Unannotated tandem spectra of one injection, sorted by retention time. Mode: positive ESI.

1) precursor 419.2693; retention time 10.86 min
peaks = {419.2755: 100, 417.2542: 26, 417.2295: 28, 363.1739: 15, 361.2765: 15, 359.2851: 18, 339.1938: 19, 293.1383: 19, 235.1811: 15, 223.0974: 23, 196.1671: 15, 156.1363: 15, 142.9998: 16, 137.1346: 14, 121.0654: 15, 111.0437: 15, 110.0601: 25, 99.0554: 16}

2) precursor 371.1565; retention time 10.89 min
peaks = {360.9697: 70, 330.1132: 56, 327.1797: 56, 325.2169: 68, 324.3231: 100, 317.1944: 56, 310.3161: 59, 306.1752: 62, 301.2255: 60, 271.1276: 59, 268.2577: 60, 198.1466: 68, 181.0829: 60, 174.1309: 74, 150.1415: 67, 133.0838: 59, 132.9851: 70, 107.9674: 68}

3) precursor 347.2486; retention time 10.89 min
peaks = {345.2249: 56, 345.1496: 100, 332.2539: 48, 331.2207: 49, 323.7827: 56, 284.2343: 52, 281.1322: 49, 278.1698: 61, 273.1766: 51, 261.1209: 49, 257.1128: 49, 235.1262: 52, 194.0869: 63, 193.1231: 60, 175.1461: 50, 175.0145: 51, 149.1316: 56, 120.0776: 48}

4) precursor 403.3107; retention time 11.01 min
peaks = {403.3152: 100, 401.3014: 29, 401.2564: 33, 400.3137: 30, 345.2451: 43, 317.2445: 30, 284.2776: 31, 283.2723: 85, 275.1245: 28, 266.9915: 39, 266.1303: 28, 221.1127: 33, 205.0863: 27, 205.0493: 28, 204.9894: 33, 189.1253: 28, 159.1177: 31, 147.0049: 27}

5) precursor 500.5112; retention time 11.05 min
peaks = {500.5154: 100, 498.6606: 7, 498.5820: 14, 498.3289: 7, 497.5727: 22, 485.4177: 7, 479.2698: 7, 466.3169: 8, 441.4337: 8, 415.3959: 10, 363.1517: 8, 345.1959: 8, 226.9514: 33, 177.0958: 9, 159.9650: 7, 158.9627: 51, 137.0694: 8, 116.0532: 9}

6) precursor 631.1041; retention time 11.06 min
peaks = {629.5449: 100, 628.8844: 10, 628.6102: 10, 628.5624: 12, 628.3966: 17, 627.5650: 11, 627.5250: 21, 627.4785: 11, 563.9277: 9, 516.7335: 9, 501.4788: 9, 430.9118: 18, 426.9525: 9, 371.1568: 9, 362.9315: 17, 288.9203: 22, 226.9507: 32, 193.0833: 10}

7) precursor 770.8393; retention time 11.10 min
peaks = {770.8329: 16, 768.7066: 14, 767.6171: 22, 698.6281: 18, 523.2827: 14, 508.5748: 17, 494.5612: 18, 447.1885: 15, 441.2233: 14, 430.9113: 52, 390.2113: 14, 377.2671: 17, 362.9286: 44, 294.9377: 15, 253.1360: 15, 235.1296: 16, 227.9489: 14, 226.9508: 100}

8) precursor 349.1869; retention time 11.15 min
peaks = {349.1855: 100, 347.2499: 74, 347.1974: 74, 321.1275: 40, 296.7654: 52, 292.1580: 43, 290.2085: 44, 289.2226: 40, 275.1245: 40, 261.9129: 46, 236.1775: 44, 213.1217: 54, 197.0807: 41, 193.1236: 46, 158.9671: 57, 111.0836: 48, 107.0904: 40, 104.0779: 48}

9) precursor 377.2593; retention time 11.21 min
peaks = {375.2430: 100, 375.2094: 95, 319.1913: 47, 317.2115: 83, 307.1519: 48, 275.1149: 53, 263.1637: 66, 245.0913: 46, 223.0998: 52, 221.1106: 49, 219.1321: 79, 193.0782: 49, 191.1042: 44, 177.0589: 49, 175.1440: 50, 165.0917: 48, 153.0212: 50, 145.0880: 47}

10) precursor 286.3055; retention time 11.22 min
peaks = {284.3300: 100, 240.2289: 17, 237.1024: 17, 209.1165: 23, 199.1415: 22, 184.1792: 27, 159.0802: 29, 152.1115: 21, 150.0906: 18, 125.0999: 17, 121.1007: 25, 109.1019: 23, 109.0042: 19, 83.0583: 27}

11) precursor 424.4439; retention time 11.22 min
peaks = {365.2334: 38, 359.1424: 38, 307.0157: 41, 285.2996: 44, 284.2841: 36, 251.1261: 62, 249.1084: 41, 228.2323: 100, 221.8629: 35, 209.1194: 36, 201.2000: 38, 200.1979: 86, 173.1110: 37, 172.1736: 49, 136.1066: 39, 111.1173: 35, 109.1028: 36, 95.0868: 38}

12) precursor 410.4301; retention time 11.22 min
peaks = {410.4361: 100, 377.1900: 19, 372.1741: 23, 371.1636: 43, 343.2145: 18, 317.2375: 18, 291.1487: 20, 281.1727: 18, 265.1410: 22, 237.1882: 21, 209.0762: 19, 196.2004: 19, 172.1356: 22, 158.1570: 29, 139.1115: 19, 122.0290: 18, 115.0730: 20, 109.1006: 20}

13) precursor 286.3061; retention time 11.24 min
peaks = {284.3298: 100, 244.1073: 17, 241.9261: 20, 240.1739: 26, 234.1296: 22, 226.1584: 35, 225.1568: 26, 224.1335: 31, 215.1197: 21, 212.1089: 33, 188.1030: 26, 184.1115: 35, 169.0911: 21, 144.9823: 21, 123.9648: 25, 122.1015: 6, 109.1018: 24, 109.0644: 33}

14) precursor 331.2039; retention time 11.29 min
peaks = {331.2079: 100, 291.1553: 19, 276.1588: 16, 268.2613: 17, 240.2681: 20, 233.0830: 18, 226.0715: 18, 208.0987: 21, 195.0755: 17, 149.1216: 18, 125.0909: 17, 123.0844: 26, 121.1006: 22, 120.0581: 16, 119.0841: 21, 108.0875: 19, 92.0563: 19, 47.9204: 16}

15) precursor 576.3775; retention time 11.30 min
peaks = {574.5508: 66, 574.5406: 63, 574.4857: 58, 574.4535: 47, 573.5739: 51, 573.4875: 100, 573.4564: 79, 573.4047: 51, 573.3394: 37, 543.5032: 42, 492.5722: 34, 479.3044: 38, 440.1441: 37, 371.1624: 63, 319.2221: 44, 254.2840: 35, 210.1076: 69, 166.0893: 63}

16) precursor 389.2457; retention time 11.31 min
peaks = {389.2508: 100, 387.2350: 25, 348.2386: 6, 347.2180: 6, 345.2403: 9, 338.3006: 6, 333.1638: 6, 331.2194: 9, 319.1512: 6, 279.1305: 7, 254.1441: 7, 251.0346: 6, 249.1052: 6, 198.1512: 7, 195.0673: 6, 179.1465: 7, 149.0211: 10, 140.0757: 6}

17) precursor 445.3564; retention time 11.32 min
peaks = {443.3278: 67, 443.2509: 64, 419.2127: 48, 387.3309: 41, 385.3016: 58, 353.2298: 41, 345.1663: 45, 309.1712: 40, 307.0156: 45, 289.1450: 74, 261.1599: 46, 247.0925: 43, 245.1097: 44, 178.9921: 43, 175.1175: 44, 158.9648: 100, 132.9853: 40, 125.1377: 52}

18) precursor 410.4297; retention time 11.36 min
peaks = {410.4347: 100, 392.4232: 4, 384.2540: 2, 371.1620: 6, 341.2338: 3, 309.1711: 2, 283.1891: 2, 283.1083: 2, 208.0671: 2, 186.1830: 12, 183.0894: 2, 172.1689: 9, 160.1645: 2, 159.1565: 10, 158.1541: 63, 140.1416: 6, 111.1151: 2, 98.0999: 4}

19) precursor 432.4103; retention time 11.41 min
peaks = {413.2837: 24, 397.2926: 24, 371.2858: 38, 345.2790: 24, 337.1299: 33, 329.2341: 24, 319.1616: 27, 313.2052: 46, 311.2903: 83, 226.9517: 71, 197.0850: 24, 193.0874: 26, 159.9674: 25, 158.9639: 100, 141.0903: 25, 125.0975: 43, 112.0865: 30, 107.0924: 25}

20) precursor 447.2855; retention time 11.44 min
peaks = {447.2890: 100, 445.3445: 30, 445.2764: 48, 399.2285: 15, 385.2340: 8, 377.2196: 8, 361.2614: 12, 321.1989: 9, 321.1062: 8, 305.1659: 10, 275.1597: 12, 261.1052: 11, 249.1868: 8, 242.9239: 8, 209.1250: 8, 174.9419: 8, 137.1325: 8, 137.0580: 8}

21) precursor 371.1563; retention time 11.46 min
peaks = {369.4307: 53, 369.3032: 35, 369.2343: 37, 369.1846: 33, 325.3173: 34, 324.3260: 100, 308.7688: 39, 283.2666: 43, 268.2646: 41, 250.1618: 32, 237.1575: 33, 234.0809: 34, 171.0899: 32, 151.0748: 32, 140.1392: 34, 137.8257: 42, 109.1039: 31, 107.9676: 31}

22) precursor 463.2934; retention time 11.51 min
peaks = {461.3600: 65, 461.3032: 52, 461.2690: 100, 460.3378: 33, 404.2176: 34, 403.2396: 34, 392.2071: 32, 377.3249: 34, 329.1703: 35, 329.1161: 37, 268.2970: 33, 221.1576: 46, 219.0964: 34, 193.0818: 44, 191.0681: 34, 150.9231: 32, 107.9674: 35, 107.0492: 37}

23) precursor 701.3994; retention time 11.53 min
peaks = {701.4091: 100, 699.6141: 11, 699.5622: 10, 699.4590: 6, 685.4410: 5, 683.4368: 7, 644.5765: 5, 608.1713: 5, 483.3434: 5, 430.9137: 11, 409.3398: 5, 368.2059: 9, 362.9300: 8, 318.1631: 6, 294.9359: 8, 226.9510: 29, 221.1102: 5, 141.0785: 5}

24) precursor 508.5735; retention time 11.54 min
peaks = {506.7957: 49, 506.5741: 30, 506.5305: 41, 506.3388: 100, 505.5095: 84, 505.3308: 93, 466.2520: 30, 464.2704: 34, 446.2543: 31, 437.2374: 39, 380.3660: 32, 371.1640: 42, 331.2101: 29, 254.2853: 37, 215.0729: 29, 189.0896: 32, 175.0804: 29, 117.0910: 30}

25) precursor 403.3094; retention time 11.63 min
peaks = {403.3121: 36, 401.2733: 31, 387.2719: 19, 334.2854: 20, 320.1189: 21, 319.2185: 20, 292.3247: 22, 291.1689: 19, 289.1389: 27, 283.2616: 100, 283.1216: 19, 275.1839: 19, 235.1313: 19, 213.1130: 19, 188.9829: 20, 183.1055: 24, 149.1323: 34, 107.0430: 19}

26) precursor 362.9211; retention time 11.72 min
peaks = {361.2711: 100, 361.2231: 35, 361.1849: 28, 347.1659: 9, 307.7728: 10, 292.1071: 9, 277.1381: 12, 273.1871: 9, 251.1249: 14, 249.1093: 12, 226.9501: 27, 222.1801: 10, 193.0788: 9, 172.9878: 12, 167.1092: 9, 158.9643: 53, 123.0490: 10, 111.1068: 9}

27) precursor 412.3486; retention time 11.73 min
peaks = {410.4281: 100, 403.2238: 43, 396.1629: 44, 393.4460: 64, 371.1658: 83, 346.2024: 44, 301.2086: 43, 277.0692: 58, 267.1215: 56, 226.1255: 48, 221.1042: 44, 218.2047: 43, 216.1690: 45, 207.0893: 42, 192.0820: 51, 184.1331: 43, 146.0965: 43, 121.0744: 44}

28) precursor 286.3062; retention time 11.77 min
peaks = {284.3303: 100, 284.1138: 33, 268.2123: 25, 240.1738: 27, 238.1607: 22, 237.1083: 25, 226.1703: 37, 224.1454: 23, 199.1188: 22, 184.1115: 31, 181.0429: 22, 178.0877: 26, 177.1222: 23, 173.0925: 28, 159.1177: 24, 158.0899: 30, 113.9124: 19, 99.0813: 28}

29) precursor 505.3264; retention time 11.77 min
peaks = {503.3981: 46, 503.3326: 64, 502.4769: 34, 502.4436: 35, 502.3935: 29, 487.3977: 41, 440.3080: 28, 401.3116: 36, 371.1584: 100, 307.2037: 29, 303.2674: 28, 299.1635: 28, 256.3015: 38, 256.2663: 31, 232.9026: 28, 192.1509: 34, 151.0699: 28, 149.0851: 34}

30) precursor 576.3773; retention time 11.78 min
peaks = {574.5596: 76, 574.5044: 48, 574.4759: 63, 574.4277: 55, 574.3425: 66, 573.4827: 96, 573.4540: 100, 573.4089: 78, 573.3573: 52, 573.2993: 56, 536.0359: 59, 445.3425: 48, 440.1619: 44, 371.1704: 68, 319.2292: 47, 284.2949: 54, 256.2598: 52, 226.9516: 50}

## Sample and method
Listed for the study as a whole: Acropora, Porites
Instrument: maXis
This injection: extract: 70% methanol; setting: Malden island; transect sample: B; method: maXis qTOF positive mode; material: coral or algae tissue disc
Project: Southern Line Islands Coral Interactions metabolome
